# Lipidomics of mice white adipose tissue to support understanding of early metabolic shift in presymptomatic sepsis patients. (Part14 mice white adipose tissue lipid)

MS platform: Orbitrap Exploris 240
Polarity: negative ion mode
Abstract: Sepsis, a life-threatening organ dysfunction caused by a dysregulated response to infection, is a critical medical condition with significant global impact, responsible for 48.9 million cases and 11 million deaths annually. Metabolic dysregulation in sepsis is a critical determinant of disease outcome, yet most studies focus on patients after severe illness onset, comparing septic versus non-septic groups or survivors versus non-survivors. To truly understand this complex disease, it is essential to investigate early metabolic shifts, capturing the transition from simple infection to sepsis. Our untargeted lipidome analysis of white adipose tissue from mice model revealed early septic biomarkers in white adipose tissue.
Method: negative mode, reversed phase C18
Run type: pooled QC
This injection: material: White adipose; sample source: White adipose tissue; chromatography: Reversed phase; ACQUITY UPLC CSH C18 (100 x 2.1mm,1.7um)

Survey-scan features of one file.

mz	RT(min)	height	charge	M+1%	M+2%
597.079	2.26	3.8e5	1	58	-
642.014	2.26	3.1e5	-	-	-
610.042	2.26	2.9e5	-	-	-
785.092	2.27	2.2e6	1	69	-
707.076	2.27	1.9e6	1	51	74
734.095	2.27	1.5e6	1	69	52
600.060	2.27	2.8e5	-	-	-
805.993	2.28	2.5e6	1	62	81
787.068	2.28	1.9e6	1	75	66
816.021	2.28	1.2e6	1	70	57
795.964	2.28	6.8e5	1	64	107
681.095	2.28	3.3e5	-	-	-
702.018	2.28	3.1e5	-	-	-
658.048	2.28	2.9e5	-	-	-
682.034	2.29	2.6e6	1	28	24
537.114	2.29	1.6e6	-	-	-
573.090	2.29	1.1e6	1	42	63
683.058	2.29	9.3e5	1	51	34
600.109	2.29	8.3e5	1	57	-
480.150	2.29	7.5e5	-	-	-
660.001	2.29	6.3e5	1	46	-
539.112	2.29	5.7e5	1	28	-
1129.149	2.29	5.7e5	1	95	60
701.982	2.29	5.5e5	1	60	78
493.069	2.29	5.5e5	1	40	-
691.953	2.29	5.1e5	1	50	95
1128.149	2.29	5.0e5	-	-	-
482.147	2.29	4.6e5	-	-	-
210.950	2.29	4.5e5	-	-	-
516.127	2.29	4.4e5	-	-	-
256.955	2.29	4.3e5	-	-	-
219.845	2.29	3.7e5	-	-	-
518.124	2.29	3.7e5	-	-	-
799.959	2.29	3.5e5	-	-	-
451.058	2.29	3.3e5	-	-	-
583.117	2.29	3.2e5	-	-	-
759.073	2.29	3.0e5	1	49	51
710.046	2.29	2.9e5	-	-	-
661.976	2.31	1.5e6	1	49	104
665.973	2.31	5.2e5	-	-	-
607.039	2.33	1.7e6	-	-	-
600.005	2.33	1.7e6	-	-	-
1055.148	2.33	5.9e5	-	-	-
501.087	2.34	1.9e6	-	-	-
608.037	2.34	1.4e6	-	-	-
533.117	2.35	1.1e6	-	-	-
551.147	2.36	1.6e6	-	-	-
462.073	2.37	2.7e6	-	-	-
203.074	2.37	1.9e6	-	-	-
524.111	2.37	1.7e6	-	-	-
201.071	2.37	1.4e6	-	-	-
431.032	2.38	1.5e6	-	-	-
379.158	2.39	2.7e6	-	-	-
642.395	2.39	2.3e6	-	-	-
339.200	2.39	2.0e6	-	-	-
297.153	2.39	2.0e6	-	-	-
675.442	2.39	1.9e6	-	-	-
421.226	2.39	1.7e6	-	-	-
265.148	2.39	9.6e5	-	-	-
227.495	2.39	9.6e5	-	-	-
452.100	2.40	2.6e6	-	-	-
441.207	2.40	2.5e6	-	-	-
206.973	2.40	2.3e6	-	-	-
470.161	2.40	2.3e6	-	-	-
704.394	2.40	2.1e6	-	-	-
460.132	2.40	1.9e6	-	-	-
304.914	2.40	1.9e6	-	-	-
444.068	2.40	1.5e6	-	-	-
464.154	2.40	1.5e6	-	-	-
965.195	2.40	1.2e6	-	-	-
297.047	2.40	1.2e6	-	-	-
967.194	2.40	1.0e6	-	-	-
249.978	2.40	4.7e5	-	-	-
731.066	2.41	2.5e6	1	70	70
1133.221	2.41	1.0e6	-	-	-
1135.223	2.41	6.8e5	-	-	-
320.886	2.41	5.4e5	-	-	-
707.076	2.42	3.0e6	1	57	74
599.059	2.42	1.9e6	1	49	39
735.097	2.44	9.8e5	1	63	-
1343.205	2.44	8.0e5	1	131	-
785.092	2.45	2.5e6	1	67	52
652.043	2.45	1.1e6	1	46	-
816.022	2.45	9.0e5	1	80	71
491.090	2.45	6.8e5	-	-	-
577.108	2.45	3.6e5	-	-	-
642.015	2.46	1.5e6	1	49	61
805.993	2.46	1.2e6	1	66	97
795.963	2.46	5.6e5	1	66	100
595.095	2.46	4.9e5	1	37	-
906.260	2.46	3.2e5	-	-	-
799.958	2.46	3.1e5	-	-	-
904.264	2.46	3.1e5	-	-	-
876.249	2.46	2.9e5	-	-	-
623.090	2.47	2.9e6	1	44	28
680.057	2.47	1.5e6	1	54	33
631.985	2.47	7.7e5	1	52	109
787.067	2.47	6.5e5	1	80	-
577.084	2.48	2.4e6	1	44	27
596.009	2.48	2.4e6	1	46	55
600.006	2.48	3.5e5	-	-	-
585.981	2.49	9.8e5	1	50	91
589.976	2.49	3.2e5	1	51	-
576.046	2.51	4.6e5	1	40	26
555.988	2.51	3.7e5	1	43	85
547.092	2.52	1.2e6	1	38	25
566.017	2.52	8.6e5	1	44	57
777.997	2.52	5.5e5	1	61	74
788.026	2.52	4.9e5	1	51	54
759.073	2.52	4.7e5	1	56	52
419.180	2.52	3.6e5	1	35	-
700.020	2.54	6.6e5	1	53	62
729.995	2.56	7.4e5	1	61	62
710.049	2.56	5.9e5	-	-	-
681.096	2.56	4.1e5	1	55	35
740.024	2.56	3.8e5	1	53	45
721.964	2.56	3.4e5	1	48	43
711.073	2.57	4.8e5	1	48	46
532.341	2.57	3.9e5	1	30	-
774.040	2.57	3.7e5	1	58	68
207.837	2.58	4.4e5	-	-	-
256.955	2.59	4.9e5	-	-	-
607.923	2.59	3.3e5	1	37	50
625.984	2.60	2.2e6	1	44	59
615.955	2.60	1.6e6	1	44	93
636.012	2.60	8.7e5	1	47	32
619.950	2.60	5.5e5	1	31	17
675.966	2.60	3.0e5	1	38	59
579.061	2.61	4.2e5	1	43	40
547.092	2.63	7.0e5	1	42	-
566.017	2.63	5.0e5	1	39	54
680.057	2.65	1.2e6	1	51	35
371.066	2.65	3.1e5	1	24	16
491.090	2.66	4.1e5	1	47	31
466.090	2.66	3.3e5	1	27	99
785.093	2.68	1.7e6	1	64	36
805.993	2.68	9.7e5	1	68	83
833.073	2.68	5.1e5	1	58	51
734.095	2.68	4.8e5	1	72	51
707.076	2.68	3.9e5	1	65	83
816.021	2.68	3.2e5	1	65	58
717.105	2.68	3.0e5	1	51	48
465.304	2.69	1.0e6	1	34	5
787.068	2.69	6.6e5	1	67	57
795.964	2.69	6.3e5	1	55	96
841.969	2.69	3.3e5	1	52	90
219.845	2.73	6.1e5	-	-	-
438.139	2.74	7.1e5	1	24	60
474.116	2.74	4.5e5	1	18	95
716.033	2.76	3.3e5	1	54	59
757.073	2.77	2.8e5	1	65	-
547.092	2.79	4.2e5	1	46	-
566.017	2.79	3.3e5	1	40	-
663.995	2.80	6.4e5	1	39	22
419.180	2.80	2.8e5	1	26	-
680.057	2.81	2.5e6	1	53	39
660.000	2.81	1.8e6	1	53	92
445.085	2.81	3.7e5	1	41	29
210.950	2.84	5.6e5	-	-	-
221.842	2.84	4.0e5	-	-	-
205.840	2.84	4.0e5	-	-	-
729.995	2.85	3.8e5	1	59	72
732.024	2.87	4.1e5	-	-	-
794.029	2.88	6.8e5	-	-	-
773.991	2.88	5.9e5	-	-	-
742.051	2.88	5.0e5	-	-	-
772.992	2.88	4.9e5	-	-	-
1314.198	2.91	8.0e5	-	-	-
691.135	2.91	4.1e5	-	-	-
372.901	2.91	3.9e5	-	-	-
672.149	2.91	3.1e5	-	-	-
635.150	2.92	2.2e6	1	48	37
203.087	2.92	2.2e6	-	-	-
359.083	2.92	1.1e6	-	-	-
680.158	2.92	1.0e6	-	-	-
769.995	2.92	8.7e5	-	-	-
634.153	2.92	7.0e5	-	-	-
689.138	2.92	5.3e5	-	-	-
1295.272	2.92	4.9e5	-	-	-
699.049	2.92	4.9e5	-	-	-
1270.231	2.92	4.6e5	1	109	-
759.022	2.92	4.5e5	-	-	-
502.859	2.92	3.5e5	-	-	-
1289.277	2.93	2.8e6	1	127	-
317.071	2.93	1.9e6	-	-	-
433.103	2.93	1.5e6	1	39	34
315.057	2.93	9.2e5	-	-	-
203.074	2.93	9.0e5	-	-	-
227.493	2.93	5.3e5	-	-	-
653.161	2.93	5.0e5	-	-	-
755.039	2.93	4.3e5	-	-	-
701.046	2.93	3.9e5	-	-	-
1308.202	2.94	2.7e6	1	121	-
731.066	2.94	1.0e6	-	-	-
285.065	2.94	7.2e5	-	-	-
733.064	2.94	6.5e5	1	43	-
201.071	2.94	6.4e5	-	-	-
775.105	2.94	5.7e5	-	-	-
738.082	2.94	5.7e5	1	65	-
804.058	2.94	5.6e5	-	-	-
